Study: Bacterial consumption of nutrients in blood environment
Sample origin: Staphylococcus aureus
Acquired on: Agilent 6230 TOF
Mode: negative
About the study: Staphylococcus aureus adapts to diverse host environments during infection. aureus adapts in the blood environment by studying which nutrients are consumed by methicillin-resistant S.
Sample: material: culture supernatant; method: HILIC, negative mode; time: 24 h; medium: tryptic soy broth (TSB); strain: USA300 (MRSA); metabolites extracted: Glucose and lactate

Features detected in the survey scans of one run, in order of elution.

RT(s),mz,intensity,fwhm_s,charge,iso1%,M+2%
57,337.851,5.8e3,6,-,-,-
58,333.850,1.2e4,8,-,-,-
58,266.740,8.1e3,17,-,-,-
58,390.991,7.5e3,7,-,-,-
59,309.987,1.5e4,11,-,-,-
59,215.781,1.4e4,12,-,-,-
59,402.996,1.4e4,10,-,-,-
59,671.266,1.2e4,6,1,41,47
59,268.739,8.6e3,12,-,-,-
59,316.708,5.9e3,14,-,-,-
60,423.325,2.0e4,4,1,33,-
60,565.006,9.4e3,7,-,-,-
60,218.964,7.9e3,9,-,-,-
61,230.967,1.8e4,11,-,-,-
61,257.131,1.4e4,4,-,-,-
61,232.968,6.8e3,5,-,-,-
61,225.004,6.4e3,11,-,-,-
61,112.011,6.1e3,12,-,-,-
61,71.014,6.0e3,7,-,-,-
61,400.041,5.6e3,5,-,-,-
61,200.806,5.2e3,6,-,-,-
62,178.818,4.0e4,9,-,-,-
62,173.841,2.5e4,9,-,-,-
62,175.838,2.0e4,9,-,-,-
62,210.075,2.0e4,3,-,-,-
62,354.182,1.8e4,4,-,-,-
62,189.038,1.2e4,5,-,-,-
62,170.847,1.1e4,6,-,-,-
62,176.013,1.1e4,7,-,-,-
62,198.809,9.4e3,11,-,-,-
62,412.983,6.2e3,7,-,-,-
63,410.220,4.2e4,5,1,30,39
63,169.834,2.8e4,9,-,-,-
63,167.835,2.0e4,9,-,-,-
63,242.138,1.9e4,4,-,-,-
63,171.831,1.8e4,11,-,-,-
63,216.074,1.7e4,4,-,-,-
63,193.085,1.5e4,5,-,-,-
63,94.924,1.3e4,16,-,-,-
63,219.002,6.3e3,6,-,-,-
64,137.023,3.7e4,4,-,-,-
64,196.812,7.6e3,14,-,-,-
65,201.803,4.2e4,21,-,-,-
65,298.120,3.9e4,5,-,-,-
65,607.131,3.1e4,4,1,36,-
65,93.034,1.9e4,4,-,-,-
65,405.162,1.1e4,6,-,-,-
66,314.114,4.0e4,4,-,-,-
66,151.038,3.8e4,5,-,-,-
66,335.136,3.5e4,4,-,-,-
66,188.034,3.4e4,5,-,-,-
66,637.142,2.4e4,4,-,-,-
66,199.017,1.2e4,8,-,-,-
67,189.074,3.6e4,8,-,-,-
67,204.060,3.4e4,4,-,-,-
67,186.075,2.0e4,4,-,-,-
67,423.139,8.1e3,5,-,-,-
68,230.100,4.1e4,6,-,-,-
68,328.063,3.9e4,4,-,-,-
68,157.012,3.8e4,7,-,-,-
68,157.046,3.0e4,4,-,-,-
68,252.050,2.0e4,4,-,-,-
68,271.083,1.6e4,6,-,-,-
68,180.022,1.4e4,4,-,-,-
68,365.205,1.4e4,4,-,-,-
68,486.202,1.3e4,4,-,-,-
68,276.070,1.1e4,6,-,-,-
68,358.080,1.1e4,7,-,-,-
68,309.104,9.8e3,4,-,-,-
68,397.117,9.1e3,7,-,-,-
68,124.953,8.2e3,10,-,-,-
68,392.140,6.7e3,6,-,-,-
69,387.141,4.1e4,4,1,31,-
69,234.993,1.9e4,9,-,-,-
69,582.192,1.4e4,4,-,-,-
69,457.170,1.3e4,4,-,-,-
69,194.999,1.3e4,4,-,-,-
69,432.143,8.6e3,8,-,-,-
69,160.841,8.4e3,12,-,-,-
69,264.934,8.3e3,24,-,-,-
69,613.187,8.0e3,8,-,-,-
69,409.135,7.3e3,19,-,-,-
69,959.982,7.1e3,31,-,-,-
69,526.168,7.0e3,4,-,-,-
69,549.172,5.8e3,5,-,-,-
70,1024.006,2.9e4,4,-,-,-
70,431.085,2.7e4,4,-,-,-
70,241.000,2.6e4,13,-,-,-
70,142.992,2.4e4,5,-,-,-
70,182.998,2.4e4,10,-,-,-
70,333.123,2.0e4,5,-,-,-
70,261.030,1.9e4,4,-,-,-
70,101.024,1.9e4,5,-,-,-
70,483.144,1.4e4,4,-,-,-
70,618.230,1.3e4,4,-,-,-
70,532.202,1.1e4,6,-,-,-
70,404.135,1.1e4,6,-,-,-
70,546.204,9.1e3,11,-,-,-
71,419.135,4.0e4,6,-,-,-
71,239.983,3.7e4,15,-,-,-
71,529.131,3.1e4,3,-,-,-
71,180.981,3.1e4,10,-,-,-
71,158.080,2.9e4,5,-,-,-
71,251.040,2.9e4,4,-,-,-
71,232.030,2.7e4,6,-,-,-
71,210.992,2.5e4,7,-,-,-
71,206.077,1.3e4,4,-,-,-
71,525.151,1.2e4,8,-,-,-
71,524.154,1.1e4,6,-,-,-
71,430.153,1.1e4,4,-,-,-
71,140.931,1.0e4,30,-,-,-
71,57.035,1.0e4,10,-,-,-
71,410.122,9.6e3,7,-,-,-
71,137.968,8.7e3,8,-,-,-
72,172.096,4.4e4,5,-,-,-
72,197.014,1.8e4,8,-,-,-
72,619.038,1.5e4,8,-,-,-
72,547.173,1.3e4,9,-,-,-
73,327.999,1.9e4,6,-,-,-
73,290.943,1.6e4,4,-,-,-
73,361.121,1.5e4,6,-,-,-
73,130.997,1.3e4,11,-,-,-
74,630.142,4.1e4,9,-,-,-
74,190.049,3.5e4,5,-,-,-
74,855.254,2.5e4,6,1,44,-
74,624.141,2.0e4,4,-,-,-
74,545.207,1.2e4,5,-,-,-
75,190.017,3.8e4,9,-,-,-
75,1010.026,2.5e4,10,1,28,-
75,582.172,5.5e3,5,-,-,-
76,205.028,3.8e4,4,-,-,-
76,672.236,3.5e4,4,-,-,-
76,383.059,2.6e4,7,-,-,-
76,1107.047,2.4e4,9,-,-,-
76,246.062,2.2e4,14,-,-,-
76,375.140,1.9e4,18,-,-,-
76,768.340,1.8e4,10,-,-,-
76,142.049,1.3e4,9,-,-,-
76,678.277,8.2e3,9,-,-,-
76,166.964,7.5e3,6,-,-,-
76,661.256,7.1e3,4,-,-,-
76,544.180,7.1e3,6,-,-,-
77,198.033,4.3e4,9,-,-,-
77,345.963,3.6e4,11,-,-,-
77,169.024,3.6e4,5,-,-,-
77,434.141,2.8e4,21,-,-,-
77,140.995,2.6e4,6,-,-,-
77,197.024,2.5e4,4,-,-,-
77,118.998,2.4e4,8,-,-,-
77,144.064,2.2e4,8,-,-,-
77,215.014,2.1e4,8,-,-,-
77,369.048,1.7e4,8,-,-,-
77,75.008,1.7e4,8,-,-,-
77,635.206,1.7e4,8,1,41,-
77,138.860,1.6e4,8,-,-,-
77,178.838,1.6e4,4,-,-,-
77,222.024,1.6e4,5,-,-,-
77,148.026,1.5e4,4,-,-,-
77,149.996,1.5e4,6,-,-,-
77,171.020,1.4e4,6,-,-,-
77,1053.872,1.1e4,7,-,-,-
77,631.148,1.1e4,9,-,-,-
77,225.009,1.0e4,8,-,-,-
77,860.312,1.0e4,10,1,54,-
77,329.018,9.6e3,8,-,-,-
77,151.006,7.8e3,6,-,-,-
77,353.858,7.5e3,5,-,-,-
77,882.293,6.9e3,7,-,-,-
77,72.993,5.5e3,5,-,-,-
78,105.018,3.7e4,12,-,-,-
78,257.034,3.4e4,5,-,-,-
78,331.148,2.4e4,4,-,-,-
78,220.073,2.2e4,6,-,-,-
78,239.987,1.7e4,4,-,-,-
78,691.233,1.6e4,7,1,45,-
78,548.176,1.4e4,11,-,-,-
78,243.017,1.3e4,10,-,-,-
78,195.045,1.2e4,8,-,-,-
78,160.023,1.1e4,13,-,-,-
78,657.190,1.0e4,5,-,-,-
78,562.191,9.5e3,11,-,-,-
78,713.217,9.0e3,5,-,-,-
78,287.084,9.0e3,11,-,-,-
78,71.014,7.3e3,5,-,-,-
78,665.185,6.0e3,4,-,-,-
79,130.048,3.1e4,11,-,-,-
79,267.105,2.6e4,7,-,-,-
79,184.040,2.3e4,6,-,-,-
79,619.211,2.2e4,9,-,-,-
79,253.090,1.9e4,4,-,-,-
79,363.109,1.5e4,4,-,-,-
79,294.114,1.1e4,6,-,-,-
79,916.341,9.9e3,8,1,64,-
80,189.950,2.3e4,6,-,-,-
80,202.066,1.4e4,7,-,-,-
80,116.925,8.3e3,8,-,-,-
80,773.284,8.3e3,12,-,-,-
80,490.164,7.4e3,5,-,-,-
81,217.050,3.6e4,6,-,-,-
81,245.079,2.1e4,10,-,-,-
81,306.081,2.0e4,8,-,-,-
81,401.059,1.5e4,6,-,-,-
81,149.008,1.2e4,13,-,-,-
81,802.310,6.6e3,11,-,-,-
81,787.295,6.1e3,8,-,-,-
81,844.320,6.1e3,10,-,-,-
81,102.019,5.8e3,11,-,-,-
81,769.335,5.5e3,7,-,-,-
82,163.024,4.0e4,13,-,-,-
82,289.101,3.1e4,17,-,-,-
82,733.288,2.1e4,22,-,-,-
82,197.027,2.0e4,7,-,-,-
82,715.278,1.8e4,14,1,46,-
82,207.046,1.4e4,12,-,-,-
82,249.073,1.3e4,6,-,-,-
82,251.068,1.0e4,4,-,-,-
82,206.062,1.0e4,4,-,-,-
82,430.172,9.3e3,10,-,-,-
82,455.131,8.8e3,11,-,-,-
82,651.197,7.2e3,7,-,-,-
82,462.172,6.8e3,7,-,-,-
82,637.219,6.8e3,9,-,-,-
82,320.089,6.8e3,13,-,-,-
82,633.244,6.7e3,11,-,-,-
82,335.105,6.6e3,7,-,-,-
82,178.841,6.4e3,9,-,-,-
82,800.329,6.3e3,6,-,-,-
82,235.040,6.3e3,13,-,-,-
82,290.873,6.0e3,4,-,-,-
82,735.277,6.0e3,8,-,-,-
82,856.351,5.5e3,4,-,-,-
83,254.079,3.1e4,14,-,-,-
83,392.128,3.0e4,11,1,34,-
83,378.155,2.5e4,5,-,-,-
83,280.094,2.5e4,11,-,-,-
83,313.073,2.3e4,5,-,-,-
83,234.049,2.0e4,14,-,-,-
83,461.185,1.6e4,10,-,-,-
83,388.163,1.6e4,4,-,-,-
83,419.158,1.4e4,8,-,-,-
83,355.097,1.3e4,11,-,-,-
83,327.082,1.3e4,10,-,-,-
83,372.134,9.7e3,7,-,-,-
83,407.146,9.4e3,12,-,-,-
83,536.182,8.4e3,14,-,-,-
83,502.191,8.2e3,8,-,-,-
83,337.109,8.1e3,10,-,-,-
83,391.156,7.9e3,4,-,-,-
83,566.190,7.8e3,7,-,-,-
83,590.215,6.9e3,7,-,-,-
83,351.110,6.8e3,6,-,-,-
83,414.114,6.6e3,6,-,-,-
83,796.305,6.2e3,7,-,-,-
84,297.053,3.5e4,9,-,-,-
84,588.199,2.9e4,10,-,-,-
84,485.186,1.4e4,6,-,-,-
84,521.183,1.1e4,9,-,-,-
84,466.158,8.5e3,4,-,-,-
84,412.127,7.6e3,8,-,-,-
84,614.229,6.4e3,6,-,-,-
84,497.148,5.3e3,4,-,-,-
85,285.064,1.0e4,10,-,-,-
85,441.200,9.7e3,6,-,-,-
85,495.140,9.6e3,9,-,-,-
85,616.239,5.6e3,6,-,-,-
86,225.045,7.3e3,5,-,-,-
87,571.496,1.5e4,6,1,47,-
87,364.138,1.4e4,8,-,-,-
87,260.078,1.4e4,8,-,-,-
87,626.172,1.1e4,11,-,-,-
87,454.128,1.1e4,4,-,-,-
87,546.183,6.2e3,6,-,-,-
87,160.841,5.6e3,5,-,-,-
88,365.049,4.4e4,9,-,-,-
88,383.059,3.0e4,6,-,-,-
88,514.110,2.9e4,10,-,-,-
88,383.116,2.6e4,7,-,-,-
88,339.032,2.4e4,7,-,-,-
88,190.067,2.0e4,9,-,-,-
88,190.033,1.8e4,11,-,-,-
88,222.042,1.7e4,4,-,-,-
88,229.039,1.3e4,8,-,-,-
88,237.069,1.1e4,5,-,-,-
88,438.121,8.7e3,14,-,-,-
88,599.528,7.5e3,4,-,-,-
88,660.213,6.3e3,6,-,-,-
89,433.088,4.3e4,13,-,-,-
89,281.088,4.0e4,6,-,-,-
89,188.019,3.7e4,8,-,-,-
89,167.014,3.7e4,12,-,-,-
89,212.033,3.2e4,8,-,-,-
89,424.160,2.4e4,6,-,-,-
89,325.182,1.7e4,23,-,-,-
89,214.030,1.5e4,7,-,-,-
89,283.086,1.4e4,6,-,-,-
89,339.197,8.3e3,18,-,-,-
89,297.147,6.8e3,18,-,-,-
90,325.017,2.4e4,4,-,-,-
90,347.139,2.1e4,7,-,-,-
90,398.155,1.9e4,5,-,-,-
90,329.013,1.8e4,7,-,-,-
90,305.089,1.7e4,14,-,-,-
90,412.122,1.6e4,9,-,-,-
90,249.069,1.4e4,6,-,-,-
90,170.044,1.2e4,11,-,-,-
90,153.867,1.2e4,9,-,-,-
90,425.156,1.1e4,4,-,-,-
90,380.123,9.6e3,16,-,-,-
90,158.041,8.9e3,16,-,-,-
91,468.146,4.1e4,3,-,-,-
91,352.088,3.9e4,7,-,-,-
91,491.186,3.0e4,11,-,-,-
91,132.029,2.8e4,11,-,-,-
91,299.082,2.7e4,10,-,-,-
91,351.098,2.3e4,6,-,-,-
91,653.218,2.1e4,8,1,52,-
91,452.163,1.9e4,5,-,-,-
91,116.034,1.3e4,6,-,-,-
91,378.020,9.1e3,6,-,-,-
92,451.154,4.0e4,7,-,-,-
92,397.137,3.9e4,7,-,-,-
92,535.189,3.6e4,6,-,-,-
92,180.982,3.5e4,12,-,-,-
92,194.996,2.8e4,5,-,-,-
92,138.982,2.6e4,6,-,-,-
92,466.156,2.6e4,8,-,-,-
92,479.162,2.5e4,16,-,-,-
92,735.283,2.4e4,4,-,-,-
92,576.228,1.8e4,5,-,-,-
92,229.043,1.6e4,8,-,-,-
92,478.178,1.5e4,5,-,-,-
92,232.047,1.3e4,5,-,-,-
92,314.101,1.3e4,12,-,-,-
92,415.098,1.2e4,12,-,-,-
92,482.156,1.1e4,8,-,-,-
93,768.345,3.1e4,5,-,-,-
93,344.120,2.2e4,5,-,-,-
93,703.276,2.2e4,4,-,-,-
93,113.936,2.2e4,8,-,-,-
93,413.075,2.2e4,7,-,-,-
93,697.340,1.7e4,4,-,-,-
93,435.151,1.5e4,21,-,-,-
93,800.336,1.2e4,4,-,-,-
93,498.129,1.1e4,9,-,-,-
94,687.268,4.1e4,5,1,37,-
94,580.201,3.7e4,6,-,-,-
94,461.178,3.3e4,7,-,-,-
94,394.122,3.3e4,5,-,-,-
94,614.234,3.1e4,6,-,-,-
94,402.153,3.1e4,5,-,-,-
94,262.060,2.7e4,15,-,-,-
94,110.975,2.6e4,6,-,-,-
94,509.174,2.4e4,8,-,-,-
94,592.214,2.3e4,7,-,-,-
94,245.074,2.2e4,12,-,-,-
94,683.337,2.1e4,4,-,-,-
94,507.172,2.0e4,9,-,-,-
94,606.230,2.0e4,4,1,54,-
94,368.103,2.0e4,7,-,-,-
94,151.007,1.6e4,5,-,-,-
94,604.253,1.5e4,5,-,-,-
94,508.170,1.3e4,6,-,-,-
94,388.971,1.3e4,4,-,-,-
94,571.243,1.2e4,10,-,-,-
94,79.957,1.2e4,10,-,-,-
94,307.109,1.1e4,13,-,-,-
94,122.975,1.1e4,4,-,-,-
94,553.290,1.1e4,7,-,-,-
94,219.054,1.0e4,8,-,-,-
94,354.107,8.0e3,9,-,-,-
95,424.146,4.1e4,4,-,-,-
95,471.173,4.0e4,6,-,-,-
95,566.186,3.2e4,5,-,-,-
95,475.198,2.9e4,16,-,-,-
95,425.138,2.0e4,5,-,-,-
95,367.094,1.6e4,7,-,-,-
95,510.177,1.4e4,7,-,-,-
95,743.276,1.0e4,4,-,-,-
95,312.158,9.8e3,5,-,-,-
95,273.005,7.9e3,9,-,-,-
96,285.073,3.9e4,9,-,-,-
96,184.018,3.8e4,7,-,-,-
96,239.987,2.9e4,12,-,-,-
96,397.096,2.7e4,5,-,-,-
96,282.078,2.0e4,4,-,-,-
96,433.182,1.7e4,13,-,-,-
96,414.105,1.6e4,9,-,-,-
96,423.139,1.3e4,9,-,-,-
96,198.028,1.1e4,6,-,-,-
96,158.044,1.1e4,6,-,-,-
96,137.970,1.1e4,13,-,-,-
96,355.837,1.0e4,13,-,-,-
96,651.257,9.4e3,6,-,-,-
96,565.183,9.0e3,7,-,-,-
97,423.058,3.8e4,5,-,-,-
97,428.100,3.3e4,7,-,-,-
97,449.135,2.4e4,5,-,-,-
97,450.149,2.3e4,7,-,-,-
97,382.115,2.1e4,4,-,-,-
97,183.003,1.9e4,8,-,-,-
